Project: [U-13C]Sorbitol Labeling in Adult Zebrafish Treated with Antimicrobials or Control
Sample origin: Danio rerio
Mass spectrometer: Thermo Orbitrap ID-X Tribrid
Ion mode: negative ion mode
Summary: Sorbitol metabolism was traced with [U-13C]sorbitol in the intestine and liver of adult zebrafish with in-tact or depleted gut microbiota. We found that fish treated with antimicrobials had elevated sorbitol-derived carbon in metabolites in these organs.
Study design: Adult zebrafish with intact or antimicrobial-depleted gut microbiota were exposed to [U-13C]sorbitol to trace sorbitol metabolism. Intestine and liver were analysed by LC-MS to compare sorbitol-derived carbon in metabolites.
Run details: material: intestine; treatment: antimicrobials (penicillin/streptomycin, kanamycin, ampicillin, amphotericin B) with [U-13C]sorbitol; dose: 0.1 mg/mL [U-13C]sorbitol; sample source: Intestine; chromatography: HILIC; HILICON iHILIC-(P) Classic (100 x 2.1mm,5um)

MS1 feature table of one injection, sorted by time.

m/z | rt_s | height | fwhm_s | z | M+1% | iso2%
354.174 | 77 | 5.9e4 | 7 | - | - | -
629.457 | 77 | 5.8e4 | 4 | 1 | 56 | -
328.251 | 77 | 5.8e4 | 5 | - | - | -
332.190 | 77 | 4.6e4 | 3 | - | - | -
437.291 | 77 | 3.6e4 | 4 | - | - | -
330.174 | 77 | 3.2e4 | 6 | - | - | -
343.227 | 77 | 3.0e4 | 5 | - | - | -
265.217 | 77 | 2.9e4 | 5 | - | - | -
581.457 | 77 | 2.5e4 | 2 | - | - | -
69.808 | 77 | 2.5e4 | 5 | - | - | -
315.209 | 77 | 2.3e4 | 4 | - | - | -
367.214 | 77 | 2.3e4 | 3 | - | - | -
70.313 | 77 | 1.8e4 | 5 | - | - | -
75.305 | 77 | 1.6e4 | 4 | - | - | -
339.327 | 77 | 1.6e4 | 4 | - | - | -
146.025 | 77 | 1.5e4 | 76 | - | - | -
605.406 | 77 | 1.5e4 | 6 | - | - | -
75.304 | 77 | 1.4e4 | 4 | - | - | -
417.322 | 78 | 1.3e5 | 6 | - | - | -
267.233 | 78 | 9.8e4 | 5 | 1 | 26 | -
384.185 | 78 | 8.0e4 | 6 | 1 | 23 | -
416.022 | 78 | 7.9e4 | 5 | - | - | -
387.275 | 78 | 5.2e4 | 4 | - | - | -
69.809 | 78 | 4.3e4 | 5 | - | - | -
559.473 | 78 | 4.2e4 | 3 | - | - | -
361.260 | 78 | 3.7e4 | 5 | - | - | -
499.310 | 78 | 3.6e4 | 5 | - | - | -
561.489 | 78 | 3.3e4 | 3 | 1 | 41 | -
535.473 | 78 | 3.0e4 | 2 | 1 | 35 | -
325.218 | 78 | 2.1e4 | 3 | - | - | -
299.258 | 78 | 1.9e4 | 5 | - | - | -
452.247 | 78 | 1.8e4 | 7 | - | - | -
375.275 | 78 | 1.7e4 | 5 | - | - | -
275.201 | 78 | 8.8e4 | 5 | 1 | 25 | -
241.217 | 78 | 8.5e4 | 5 | 1 | 21 | -
251.201 | 78 | 7.8e4 | 5 | - | - | -
435.275 | 78 | 4.8e4 | 5 | 1 | 38 | 25
443.338 | 78 | 3.5e4 | 5 | - | - | -
327.208 | 78 | 3.2e4 | 3 | - | - | -
305.179 | 78 | 2.6e4 | 8 | - | - | -
411.275 | 78 | 2.4e4 | 6 | - | - | -
473.218 | 78 | 2.1e4 | 4 | - | - | -
403.306 | 78 | 2.0e4 | 4 | - | - | -
317.249 | 78 | 1.2e4 | 4 | - | - | -
339.254 | 78 | 2.9e4 | 5 | - | - | -
315.254 | 78 | 2.8e4 | 4 | - | - | -
270.101 | 78 | 1.5e4 | 1 | - | - | -
249.186 | 79 | 3.7e4 | 6 | - | - | -
295.228 | 79 | 3.2e4 | 7 | - | - | -
247.170 | 79 | 2.3e4 | 5 | - | - | -
281.261 | 79 | 2.2e4 | 7 | - | - | -
211.134 | 79 | 1.7e4 | 3 | - | - | -
285.207 | 79 | 1.7e4 | 5 | - | - | -
317.213 | 79 | 1.2e4 | 3 | - | - | -
195.139 | 79 | 3.1e4 | 4 | - | - | -
252.205 | 79 | 1.3e4 | 4 | - | - | -
402.232 | 79 | 1.2e4 | 8 | - | - | -
328.159 | 80 | 5.1e4 | 6 | - | - | -
388.307 | 80 | 1.1e4 | 3 | - | - | -
304.158 | 80 | 9.9e3 | 6 | - | - | -
116.072 | 80 | 9.0e3 | 3 | - | - | -
460.237 | 80 | 2.4e4 | 10 | - | - | -
297.243 | 80 | 1.8e4 | 6 | - | - | -
225.186 | 80 | 1.0e4 | 5 | - | - | -
878.591 | 80 | 1.0e4 | 8 | - | - | -
774.544 | 80 | 9.9e3 | 6 | - | - | -
406.263 | 80 | 5.9e3 | 2 | - | - | -
213.186 | 80 | 5.6e4 | 5 | - | - | -
890.591 | 80 | 3.1e4 | 8 | - | - | -
313.148 | 80 | 1.3e4 | 3 | - | - | -
893.610 | 80 | 1.2e4 | 5 | - | - | -
277.180 | 80 | 1.2e4 | 4 | - | - | -
296.230 | 80 | 9.8e3 | 2 | - | - | -
500.313 | 80 | 6.3e3 | 3 | - | - | -
326.143 | 81 | 8.4e4 | 6 | 1 | 17 | -
424.216 | 81 | 7.9e4 | 6 | 1 | 32 | -
840.575 | 81 | 2.9e4 | 7 | - | - | -
888.575 | 81 | 2.1e4 | 9 | 1 | 77 | -
293.164 | 81 | 2.0e4 | 5 | - | - | -
850.596 | 81 | 1.5e4 | 6 | 1 | 78 | -
866.506 | 81 | 1.2e4 | 5 | - | - | -
423.204 | 81 | 9.6e3 | 2 | - | - | -
355.178 | 81 | 8.5e3 | 4 | - | - | -
255.124 | 81 | 7.1e3 | 3 | - | - | -
747.497 | 81 | 5.4e3 | 4 | - | - | -
816.576 | 81 | 1.2e5 | 6 | 1 | 41 | -
834.529 | 81 | 1.1e5 | 5 | - | - | -
450.232 | 81 | 5.9e4 | 9 | 1 | 30 | -
838.560 | 81 | 5.4e4 | 6 | 1 | 59 | -
790.539 | 81 | 5.0e4 | 6 | 1 | 57 | 24
746.513 | 81 | 4.0e4 | 5 | 1 | 50 | -
376.216 | 81 | 3.3e4 | 6 | 1 | 22 | -
842.591 | 81 | 2.8e4 | 6 | 1 | 54 | -
910.553 | 81 | 2.8e4 | 4 | - | - | -
836.542 | 81 | 2.5e4 | 4 | 1 | 45 | -
555.273 | 81 | 2.4e4 | 4 | - | - | -
472.274 | 81 | 2.4e4 | 5 | - | - | -
426.231 | 81 | 2.0e4 | 8 | - | - | -
441.214 | 81 | 2.0e4 | 9 | - | - | -
738.508 | 81 | 1.9e4 | 5 | - | - | -
